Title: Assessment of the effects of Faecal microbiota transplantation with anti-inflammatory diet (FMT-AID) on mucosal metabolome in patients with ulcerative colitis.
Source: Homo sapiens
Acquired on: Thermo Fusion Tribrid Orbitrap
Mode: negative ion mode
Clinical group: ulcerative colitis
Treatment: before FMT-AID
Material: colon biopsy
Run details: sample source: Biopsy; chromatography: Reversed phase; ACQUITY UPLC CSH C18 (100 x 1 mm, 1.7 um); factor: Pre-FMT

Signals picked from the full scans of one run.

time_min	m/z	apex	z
10.95	485.3130	3.8e4	-
10.95	727.4196	3.2e4	-
10.95	558.3187	3.2e4	-
10.95	719.5366	2.9e4	-
10.95	399.1855	2.7e4	-
10.95	537.4174	2.0e4	-
10.98	558.4673	2.2e5	1
10.98	617.4186	2.1e5	1
10.98	597.4864	2.0e5	1
10.98	585.4863	1.9e5	1
10.98	351.2524	1.7e5	1
10.98	654.4425	1.6e5	1
10.98	373.2368	1.2e5	-
10.98	405.1746	1.0e5	-
10.98	806.7630	4.8e4	1
10.98	297.1434	4.2e4	-
10.98	818.7631	4.2e4	1
10.98	593.4801	4.1e4	-
10.98	688.4016	3.7e4	-
10.98	381.1958	3.4e4	-
10.98	431.1959	3.2e4	-
10.98	319.1919	3.2e4	-
10.98	365.2705	3.0e4	-
10.98	325.1733	2.8e4	-
10.98	619.5072	2.2e4	-
10.98	398.2137	2.2e4	-
10.98	572.4843	2.1e4	-
10.98	607.5067	1.8e4	-
10.98	669.4618	1.8e4	-
10.98	178.0146	1.7e4	-
11.01	561.3558	1.3e5	-
11.01	582.5134	1.1e5	1
11.01	744.5654	1.1e5	1
11.01	602.4553	3.7e4	-
11.01	434.2686	3.7e4	-
11.01	339.2544	2.9e4	-
11.01	498.3562	2.5e4	-
11.01	659.5153	1.9e4	-
11.01	102.9334	1.8e4	-
11.01	584.4918	1.7e4	-
11.01	379.2171	1.4e4	-
11.04	512.3004	2.1e5	1
11.04	377.2737	1.8e5	1
11.04	581.2566	1.2e5	1
11.04	391.2894	1.2e5	1
11.04	608.5274	1.1e5	1
11.04	398.3284	9.1e4	-
11.04	762.5099	7.2e4	1
11.04	299.1602	7.0e4	-
11.04	314.1682	5.8e4	-
11.04	552.5008	5.2e4	-
11.04	720.4994	4.2e4	1
11.04	414.3236	2.9e4	-
11.04	277.1233	2.3e4	-
11.04	520.3426	1.8e4	-
11.04	129.0193	1.7e4	-
11.04	310.1570	1.5e4	-
11.04	166.0145	1.5e4	-
11.07	608.3197	2.4e5	-
11.07	530.3033	1.5e5	-
11.07	480.3106	1.1e5	-
11.07	325.2386	8.4e4	-
11.07	731.5618	7.2e4	-
11.07	349.2753	5.5e4	-
11.07	804.7470	4.8e4	-
11.07	371.3175	4.8e4	-
11.07	557.3222	4.2e4	-
11.07	816.7477	4.0e4	-
11.07	435.2888	3.7e4	-
11.07	712.4941	3.5e4	-
11.07	645.4507	2.8e4	-
11.07	325.2752	2.7e4	-
11.07	337.1849	2.4e4	-
11.07	467.3749	2.2e4	-
11.07	325.1757	2.2e4	-
11.07	341.2073	1.8e4	-
11.07	289.1485	1.6e4	-
11.07	77.7920	1.5e4	-
11.10	546.2828	1.5e5	-
11.10	355.2650	1.5e5	-
11.10	520.2672	1.4e5	-
11.10	494.3628	1.4e5	1
11.10	509.2897	1.1e5	1
11.10	429.1803	1.0e5	-
11.10	421.2275	9.3e4	1
11.10	563.5060	7.3e4	-
11.10	615.4968	4.8e4	-
11.10	451.2839	4.4e4	-
11.10	646.4286	4.1e4	-
11.10	665.4313	3.6e4	-
11.10	313.2751	3.4e4	-
11.10	383.3538	3.0e4	-
11.10	557.4588	2.8e4	-
11.10	396.1982	2.7e4	-
11.10	433.2731	2.6e4	-
11.10	555.2740	2.6e4	-
11.10	736.4943	2.5e4	-
11.10	493.2948	2.5e4	-
11.10	423.2531	2.1e4	-
11.10	747.5196	2.0e4	-
11.10	162.0196	1.7e4	-
11.10	311.1859	1.7e4	-
11.10	242.1765	1.5e4	-
11.13	550.4255	1.6e5	1
11.13	556.4958	1.6e5	1
11.13	588.4778	1.3e5	1
11.13	379.1803	1.2e5	1
11.13	483.2739	1.1e5	1
11.13	293.1800	1.0e5	-
11.13	519.2528	1.0e5	-
11.13	372.2916	9.5e4	-
11.13	257.2126	7.3e4	-
11.13	417.2244	7.1e4	-
11.13	765.5333	6.9e4	1
11.13	684.4531	6.5e4	1
11.13	513.3235	6.0e4	-
11.13	820.7783	4.7e4	-
11.13	491.3602	4.4e4	-
11.13	431.1756	4.2e4	-
11.13	834.7581	3.7e4	-
11.13	553.3986	3.0e4	-
11.13	625.5172	2.7e4	-
11.13	411.2076	2.7e4	-
11.13	449.2682	2.7e4	-
11.13	366.2269	2.5e4	-
11.13	688.4934	2.3e4	-
11.13	325.1961	2.3e4	-
11.13	395.2300	2.2e4	-
11.13	410.1775	2.1e4	-
11.13	511.3053	2.0e4	-
11.13	180.0302	1.8e4	-
11.13	459.2162	1.6e4	-
11.13	297.1672	1.4e4	-
11.16	655.4233	2.3e5	1
11.16	249.1499	1.3e5	-
11.16	403.3074	1.1e5	-
11.16	492.3473	9.8e4	-
11.16	393.2786	8.8e4	-
11.16	580.4014	6.0e4	-
11.16	115.9181	4.0e4	-
11.16	130.9463	3.1e4	-
11.16	417.2421	1.5e4	-
11.19	77.3813	2.1e5	-
11.19	695.4648	1.1e5	1
11.19	695.4580	9.4e4	1
11.19	299.2020	8.3e4	-
11.19	616.3636	4.6e4	-
11.19	696.4608	4.0e4	-
11.19	695.4747	3.9e4	-
11.19	173.8568	2.7e4	-
11.19	727.4182	1.4e4	-
11.19	433.2369	1.4e4	-
11.22	717.4113	2.2e5	1
11.22	77.2706	2.0e5	-
11.22	596.2984	1.2e5	-
11.22	77.3820	8.6e4	-
11.22	423.2760	6.6e4	-
11.22	77.4927	5.0e4	-
11.22	399.2758	3.2e4	-
11.24	485.0697	1.1e5	-
11.24	634.3350	9.3e4	-
11.24	556.3189	5.0e4	-
11.24	239.0598	4.6e4	-
11.24	506.3264	2.5e4	-
11.27	546.2822	2.4e5	1
11.27	578.2200	6.9e4	-
11.27	311.1798	5.6e4	-
11.27	331.2552	4.5e4	-
11.27	297.1634	4.2e4	-
11.27	325.1960	2.7e4	-
11.30	663.5378	1.5e5	1
11.30	313.1757	1.0e5	-
11.30	367.2412	9.5e4	-
11.30	429.1957	7.1e4	-
11.30	467.2399	6.7e4	-
11.30	312.9928	6.6e4	-
11.30	333.2204	5.0e4	-
11.30	461.2230	2.4e4	-
11.30	495.4067	2.4e4	-
11.30	694.4727	2.3e4	-
11.30	102.9378	2.1e4	-
11.30	447.2526	1.7e4	-
11.30	513.2744	1.5e4	-
11.33	297.2435	1.9e5	1
11.33	98.9391	1.6e5	-
11.33	802.5623	1.6e5	1
11.33	133.9234	1.1e5	-
11.33	115.9227	8.9e4	-
11.33	616.3628	7.5e4	-
11.33	331.2529	5.9e4	-
11.33	416.2425	5.4e4	-
11.33	173.4683	4.8e4	-
11.33	479.1954	4.0e4	-
11.33	534.3576	3.9e4	-
11.33	130.9292	3.2e4	-
11.33	331.2495	2.4e4	-
11.33	379.2167	1.4e4	-
11.33	276.1724	1.4e4	-
11.36	377.2735	1.6e5	-
11.36	434.3049	1.2e5	-
